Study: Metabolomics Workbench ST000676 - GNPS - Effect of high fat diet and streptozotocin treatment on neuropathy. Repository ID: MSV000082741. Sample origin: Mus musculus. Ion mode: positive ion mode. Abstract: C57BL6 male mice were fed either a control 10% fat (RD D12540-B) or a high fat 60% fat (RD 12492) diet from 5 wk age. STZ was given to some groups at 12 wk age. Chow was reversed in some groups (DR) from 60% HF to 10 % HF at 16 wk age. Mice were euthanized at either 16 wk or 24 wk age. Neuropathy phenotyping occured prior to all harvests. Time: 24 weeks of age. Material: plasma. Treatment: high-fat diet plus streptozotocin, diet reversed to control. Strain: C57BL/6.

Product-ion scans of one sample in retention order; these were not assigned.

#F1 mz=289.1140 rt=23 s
mz | Height (%)
61.9993 | 3
87.9790 | 2
96.9217 | 1
105.0035 | 36
112.8952 | 4
114.8924 | 1
149.0148 | 1
202.1148 | 2
207.0056 | 1
207.0220 | 2
229.0725 | 1
245.1145 | 2
254.2240 | 1
289.1112 | 100

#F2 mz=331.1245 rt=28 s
mz | Height (%)
104.9920 | 91
271.1026 | 100
331.1244 | 59

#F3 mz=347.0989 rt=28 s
mz | Height (%)
120.9654 | 100
287.0770 | 81
347.0993 | 60

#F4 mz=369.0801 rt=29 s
mz | Height (%)
104.9900 | 1
105.0678 | 1
120.9670 | 3
142.9419 | 1
144.9230 | 1
225.0991 | 1
279.0068 | 3
279.0276 | 1
286.9305 | 1
286.9619 | 2
287.0742 | 5
287.0956 | 4
287.1247 | 11
287.1564 | 1
287.1702 | 1
301.1398 | 9
308.9602 | 2
309.0489 | 2
309.0706 | 1
309.1310 | 2
309.1660 | 2
323.0052 | 2
325.0039 | 1
337.1252 | 2
351.0811 | 1
351.2159 | 1
352.2303 | 2
369.0805 | 100

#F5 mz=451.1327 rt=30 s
mz | Height (%)
104.9947 | 1
135.0001 | 1
144.9257 | 1
165.0149 | 1
175.0146 | 1
224.0282 | 1
224.9699 | 1
225.0303 | 4
225.0867 | 1
309.0561 | 1
331.1297 | 2
347.0796 | 1
347.1304 | 1
355.2662 | 1
369.0666 | 1
369.0820 | 1
369.1345 | 1
377.1136 | 1
387.1864 | 1
391.0646 | 3
391.1382 | 1
391.1624 | 1
391.1973 | 1
407.0546 | 1
431.1452 | 1
433.1334 | 1
433.1657 | 1
451.1353 | 100

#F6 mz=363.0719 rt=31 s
mz | Height (%)
114.8930 | 4
136.9390 | 100
258.0289 | 4
284.0192 | 3
302.0199 | 6
303.0493 | 25
303.1216 | 6
328.2566 | 2
346.0186 | 32

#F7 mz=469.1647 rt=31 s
mz | Height (%)
243.0251 | 1
243.0653 | 1
243.0786 | 3
319.1262 | 1
332.1486 | 1
349.1219 | 1
355.2633 | 4
373.2765 | 3
378.0936 | 1
387.1609 | 1
396.1036 | 1
407.0286 | 1
409.1003 | 1
409.1619 | 22
411.1663 | 3
416.3407 | 1
425.0291 | 1
434.1617 | 1
434.3352 | 1
451.1131 | 1
452.1750 | 5
467.6614 | 1
469.1642 | 100

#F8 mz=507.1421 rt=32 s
mz | Height (%)
409.1643 | 4
425.1365 | 100
447.1184 | 2
447.2420 | 6
507.1373 | 10

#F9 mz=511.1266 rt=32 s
mz | Height (%)
285.1429 | 10
437.1905 | 22
449.1200 | 4
453.1686 | 100
511.1272 | 98

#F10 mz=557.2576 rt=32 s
mz | Height (%)
104.9911 | 20
143.1175 | 10
143.1562 | 3
271.1028 | 40
330.0725 | 2
331.0604 | 10
331.1223 | 100
331.1713 | 7
331.1925 | 7
425.1428 | 7
426.1365 | 4
426.1643 | 2
437.0456 | 2
437.1939 | 9
453.2634 | 3
475.1681 | 3
495.1273 | 4
495.2061 | 3
495.3140 | 4
497.2329 | 16
557.2623 | 28

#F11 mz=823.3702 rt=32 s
mz | Height (%)
409.1624 | 37
437.1934 | 100
823.3683 | 25

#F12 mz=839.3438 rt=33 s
mz | Height (%)
425.1349 | 53
453.1661 | 100
839.3405 | 11

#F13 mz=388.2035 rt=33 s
mz | Height (%)
77.0399 | 2
79.0547 | 3
93.0676 | 3
103.0561 | 3
105.0693 | 100
106.0720 | 57
106.0984 | 2
111.0423 | 4
119.0494 | 4
120.0517 | 3
121.0638 | 20
122.0668 | 11
129.0525 | 6
130.0585 | 3
133.0646 | 3
147.0659 | 5
267.1196 | 8
268.1290 | 13
281.1098 | 5
282.1027 | 4
347.0885 | 42
353.2277 | 2
353.2436 | 4
365.0985 | 6
370.1693 | 6
370.1850 | 2
371.2437 | 4
371.3152 | 5

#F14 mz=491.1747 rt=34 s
mz | Height (%)
119.0826 | 5
121.0084 | 2
141.0910 | 2
174.9566 | 2
192.9672 | 3
265.1150 | 9
369.0715 | 5
407.8627 | 4
409.1633 | 100
413.2252 | 2
416.2010 | 2
429.0239 | 4
430.8999 | 3
431.0815 | 4
431.1483 | 5
431.2456 | 2
473.3565 | 2
474.2280 | 4

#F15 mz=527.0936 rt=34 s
mz | Height (%)
111.0904 | 6
112.0885 | 4
112.8962 | 3
113.0708 | 6
113.1051 | 5
177.0731 | 4
301.1124 | 6
301.1390 | 5
301.1707 | 3
347.0974 | 3
385.0456 | 2
406.9496 | 3
409.1578 | 2
415.2118 | 2
453.1687 | 100
467.0586 | 2
467.0780 | 2
467.2064 | 8
527.0945 | 42

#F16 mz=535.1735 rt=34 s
mz | Height (%)
437.1970 | 5
453.1699 | 100
535.1712 | 22

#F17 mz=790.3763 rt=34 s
mz | Height (%)
105.0695 | 5
121.0650 | 2
267.1259 | 4
369.1678 | 3
376.2512 | 3
387.1807 | 100
404.2060 | 62
415.2090 | 6
415.2286 | 2
432.2395 | 7
437.2036 | 3
438.2072 | 3
453.1699 | 6
454.1647 | 4
790.3846 | 39

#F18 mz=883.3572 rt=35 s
mz | Height (%)
437.1930 | 18
453.1674 | 100
469.1613 | 24
469.2195 | 10

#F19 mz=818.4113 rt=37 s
mz | Height (%)
119.0849 | 9
135.0796 | 2
281.1380 | 6
387.1805 | 27
404.2072 | 19
415.2118 | 100
432.2384 | 57
818.4135 | 31

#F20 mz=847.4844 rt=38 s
mz | Height (%)
119.0850 | 16
120.0884 | 7
135.0800 | 7
281.1385 | 15
282.1420 | 8
295.1181 | 5
296.1218 | 2
397.2015 | 4
398.2049 | 4
415.2109 | 100
416.2153 | 98
432.2376 | 58
433.2424 | 58

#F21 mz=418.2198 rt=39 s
mz | Height (%)
69.0343 | 1
105.0732 | 1
107.0829 | 1
108.0859 | 1
118.0777 | 1
119.0845 | 38
120.0873 | 32
121.0911 | 11
122.0961 | 2
133.0633 | 1
134.0723 | 1
135.0807 | 4
136.0836 | 3
137.0850 | 2
173.0988 | 1
249.1088 | 1
267.1280 | 1
283.1436 | 1
284.1479 | 1
297.1207 | 2
298.1277 | 1
327.1635 | 3
383.2141 | 2
383.2924 | 1
400.2066 | 1
401.2016 | 3
401.3435 | 1
418.2205 | 100

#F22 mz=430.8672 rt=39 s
mz | Height (%)
107.0833 | 2
119.0846 | 13
120.0924 | 5
133.0637 | 100
135.0803 | 7
151.0751 | 6
263.1276 | 2
279.1217 | 22
280.1279 | 12
281.1414 | 6
297.1346 | 99
311.1051 | 2
395.2206 | 4
413.1930 | 13
413.2993 | 2
414.1685 | 2
414.1997 | 25
415.2136 | 13

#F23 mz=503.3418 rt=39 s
mz | Height (%)
88.0762 | 3
88.1126 | 100
89.1155 | 22
119.0844 | 3
373.2480 | 3
415.2140 | 4
416.2220 | 3
437.1978 | 2
485.3047 | 3
501.7288 | 2

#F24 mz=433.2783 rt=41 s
mz | Height (%)
69.0346 | 6
83.0494 | 2
85.0288 | 2
91.0544 | 4
107.0853 | 10
108.0885 | 7
111.0439 | 4
117.0692 | 3
119.0847 | 100
120.0880 | 78
129.0542 | 10
130.0573 | 4
133.0641 | 6
134.0673 | 4
135.0797 | 59
136.0833 | 43
147.0648 | 10
148.0676 | 3
281.1387 | 22
282.1420 | 32
295.1180 | 5
296.1221 | 8
398.2056 | 11
414.8947 | 4
415.2132 | 11
416.2153 | 58

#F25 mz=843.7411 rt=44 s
mz | Height (%)
119.0832 | 16
135.0791 | 4
279.1283 | 5
412.2057 | 6
413.1933 | 17
413.2155 | 4
415.2119 | 100
416.2294 | 5
428.1425 | 4
428.2593 | 4
429.1945 | 4
429.2429 | 16
429.2720 | 5
429.2903 | 4
430.2281 | 25
432.2351 | 48
437.1917 | 37
451.2068 | 4
453.1631 | 52
455.1503 | 5
456.1586 | 7
456.1852 | 8
457.1626 | 15
473.2733 | 6
474.2751 | 5
475.2755 | 11
783.3052 | 10
826.3959 | 4

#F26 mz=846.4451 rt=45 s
mz | Height (%)
119.0848 | 11
135.0798 | 5
281.1384 | 13
295.1179 | 4
397.2012 | 5
413.8943 | 2
415.2111 | 100
432.2378 | 50
846.4431 | 14

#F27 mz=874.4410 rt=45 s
mz | Height (%)
119.0850 | 7
281.1401 | 3
415.2129 | 45
432.2379 | 26
443.2067 | 58
459.1775 | 12
459.2454 | 4
460.1795 | 8
460.2465 | 100

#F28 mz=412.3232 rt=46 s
mz | Height (%)
89.0603 | 7
133.0847 | 7
157.1590 | 3
177.1099 | 6
195.1189 | 2
201.1831 | 4
245.2092 | 2
283.1777 | 20
293.1836 | 1
311.1913 | 2
323.2638 | 1
359.2875 | 7
377.2318 | 2
377.2610 | 3
395.2366 | 3
395.3028 | 62
412.3248 | 100

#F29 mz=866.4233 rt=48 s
mz | Height (%)
415.2080 | 4
437.1934 | 18
438.1956 | 17
451.1521 | 5
451.2076 | 91
452.2111 | 100
453.1681 | 20
454.1703 | 13
866.4158 | 83

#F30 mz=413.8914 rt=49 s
mz | Height (%)
107.0843 | 4
119.0848 | 68
129.0538 | 3
133.0633 | 11
135.0798 | 18
157.1014 | 2
159.1164 | 2
199.1100 | 3
207.1000 | 5
217.1225 | 3
247.1318 | 3
261.1146 | 3
263.1268 | 31
279.1232 | 2
280.1248 | 2
397.2018 | 100

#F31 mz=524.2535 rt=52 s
mz | Height (%)
331.1318 | 9
377.0902 | 4
387.1932 | 7
395.1025 | 15
433.1541 | 7
451.1653 | 100
507.2291 | 9

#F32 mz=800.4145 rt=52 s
mz | Height (%)
119.0847 | 10
135.0795 | 2
281.1385 | 7
313.1216 | 7
369.1825 | 46
385.1905 | 3
386.2097 | 25
415.2124 | 100
432.2382 | 35
800.4178 | 32

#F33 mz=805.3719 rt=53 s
mz | Height (%)
391.1693 | 18
437.1933 | 100
805.3716 | 46

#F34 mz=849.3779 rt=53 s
mz | Height (%)
119.0841 | 3
415.2094 | 12
416.2170 | 26
417.2198 | 22
418.2199 | 12
432.2426 | 3
433.2419 | 8
434.2451 | 10
435.1716 | 100
435.2419 | 5
437.1941 | 90
453.1649 | 3
849.3869 | 76

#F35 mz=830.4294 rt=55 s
mz | Height (%)
119.0851 | 10
235.1497 | 2
281.1382 | 6
343.1311 | 5
397.2064 | 8
398.2056 | 9
399.1991 | 55
414.2331 | 8
415.2122 | 100
416.2256 | 46
432.2382 | 33
433.2264 | 2
437.2010 | 2
830.4381 | 49

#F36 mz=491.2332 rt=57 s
mz | Height (%)
59.0627 | 16
119.0850 | 1
120.0881 | 1
184.0721 | 1
279.1203 | 1
280.1249 | 1
280.1370 | 1
322.1685 | 1
340.1832 | 1
409.1757 | 2
413.1830 | 1
414.2065 | 1
429.1607 | 2
431.1791 | 1
431.2117 | 1
431.2982 | 1
432.2073 | 1
432.2269 | 2
455.3373 | 1
455.3669 | 1
456.2544 | 2
473.2846 | 1
473.3696 | 1
474.2282 | 1
474.2605 | 1
474.2901 | 1
489.6608 | 1
491.2325 | 100

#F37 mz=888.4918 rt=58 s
mz | Height (%)
111.0442 | 2
119.0856 | 12
161.1324 | 2
261.1133 | 21
263.1265 | 24
281.1404 | 2
319.1490 | 2
323.1856 | 3
397.2043 | 10
415.2132 | 27
432.2414 | 20
437.1870 | 3
438.1963 | 2
439.2507 | 73
456.2707 | 3
457.2593 | 26
473.2652 | 9
474.2873 | 100
492.3162 | 3
828.4893 | 2
888.4872 | 89

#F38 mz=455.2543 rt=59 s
mz | Height (%)
59.0624 | 25
455.2552 | 100

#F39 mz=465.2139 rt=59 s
mz | Height (%)
59.0630 | 2
69.0462 | 1
119.0789 | 1
186.2238 | 1
186.9924 | 2
187.1159 | 1
257.0385 | 1
293.0385 | 1
301.1378 | 2
301.1498 | 1
349.1023 | 3
385.2976 | 14
397.2422 | 1
405.1665 | 16
407.1703 | 2
421.0090 | 1
424.1759 | 1
429.3322 | 2
447.3427 | 1
448.1961 | 1
448.2266 | 1
465.2188 | 100

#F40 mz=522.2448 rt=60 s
mz | Height (%)
105.0697 | 9
119.0483 | 5
260.9930 | 4
265.1068 | 8
337.0302 | 8
385.1654 | 9
393.0875 | 38
449.1490 | 100
466.1745 | 3
479.2156 | 2
505.2245 | 62
522.2484 | 55

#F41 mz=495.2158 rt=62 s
mz | Height (%)
104.1069 | 3
124.9981 | 4
184.0723 | 66
185.0758 | 19
435.1752 | 2
437.1935 | 2
477.2999 | 3
477.3200 | 7
495.2159 | 100

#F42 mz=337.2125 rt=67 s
mz | Height (%)
59.0617 | 97
105.0704 | 2
119.0822 | 4
133.0640 | 19
159.1191 | 6
187.1098 | 6
277.1732 | 3
279.0920 | 7
319.2496 | 2
337.2113 | 100

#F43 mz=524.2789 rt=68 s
mz | Height (%)
106.0759 | 1
119.0871 | 2
157.0983 | 2
184.0762 | 6
185.0768 | 1
185.0874 | 1
186.0804 | 5
187.0744 | 4
267.1970 | 2
331.1215 | 1
331.1328 | 3
377.0822 | 4
383.2560 | 20
387.1849 | 4
395.0875 | 1
395.1093 | 4
433.1526 | 6
451.1695 | 26
463.2135 | 2
465.2668 | 3
481.2266 | 1
506.2681 | 1
507.2374 | 10
507.2680 | 1
507.3412 | 2
515.8392 | 3
520.3312 | 2
524.2762 | 100

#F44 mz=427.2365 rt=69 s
mz | Height (%)
58.0689 | 1
59.0615 | 23
88.1137 | 2
89.1152 | 2
105.0271 | 2
119.0884 | 5
133.0641 | 3
134.0683 | 2
149.0299 | 2
159.1117 | 1
229.1408 | 1
335.1950 | 2
344.9932 | 1
371.1558 | 2
395.1865 | 2
409.2598 | 1
427.2376 | 100

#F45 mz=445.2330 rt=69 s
mz | Height (%)
59.0619 | 20
108.0929 | 2
133.0652 | 1
185.1229 | 2
220.9681 | 8
294.1428 | 2
316.1939 | 10
329.1141 | 3
384.9839 | 4
385.1404 | 5
404.2087 | 5
410.1425 | 1
410.2997 | 1
428.2088 | 15
428.3436 | 3
428.3868 | 13
428.4107 | 3
445.2332 | 100

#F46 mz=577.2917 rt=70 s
mz | Height (%)
59.0615 | 7
104.1103 | 2
184.0711 | 3
185.0855 | 2
280.1619 | 1
281.1655 | 2
396.2280 | 1
494.3371 | 1
501.3266 | 1
518.3158 | 6
518.3436 | 2
519.3240 | 39
520.3443 | 2
559.3210 | 1
560.3954 | 2
564.3257 | 3
569.3494 | 1
577.2955 | 100

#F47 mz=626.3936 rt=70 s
mz | Height (%)
184.0726 | 16
550.3293 | 6
568.3398 | 100
626.3941 | 16

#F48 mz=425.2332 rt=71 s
mz | Height (%)
85.0287 | 26
86.0356 | 9
99.0409 | 6
99.0478 | 11
105.0737 | 5
119.0872 | 10
133.0633 | 100
133.0834 | 8
135.0834 | 8
141.0906 | 10
144.0980 | 9
157.0976 | 11
159.1138 | 26
187.1118 | 48
229.1547 | 5
233.1202 | 13
249.1072 | 5
275.1616 | 6
291.1625 | 79
337.1890 | 5
343.2142 | 8
348.2621 | 6
379.2231 | 9
389.3051 | 4
408.3324 | 5
425.2336 | 86

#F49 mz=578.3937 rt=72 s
mz | Height (%)
184.0726 | 29
502.3318 | 5
520.3410 | 100
566.3268 | 3
578.3930 | 17

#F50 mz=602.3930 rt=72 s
mz | Height (%)
184.0726 | 19
526.3282 | 6
544.3397 | 100
602.3914 | 16

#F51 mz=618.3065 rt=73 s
mz | Height (%)
104.1066 | 3
319.1969 | 3
439.1899 | 1
443.1892 | 2
455.1879 | 5
499.2155 | 3
502.2603 | 6
545.3464 | 2
557.1589 | 1
558.1665 | 2
558.2899 | 13
559.1707 | 5
559.2501 | 1
587.3091 | 1
588.3003 | 1
616.2055 | 1
618.3094 | 100
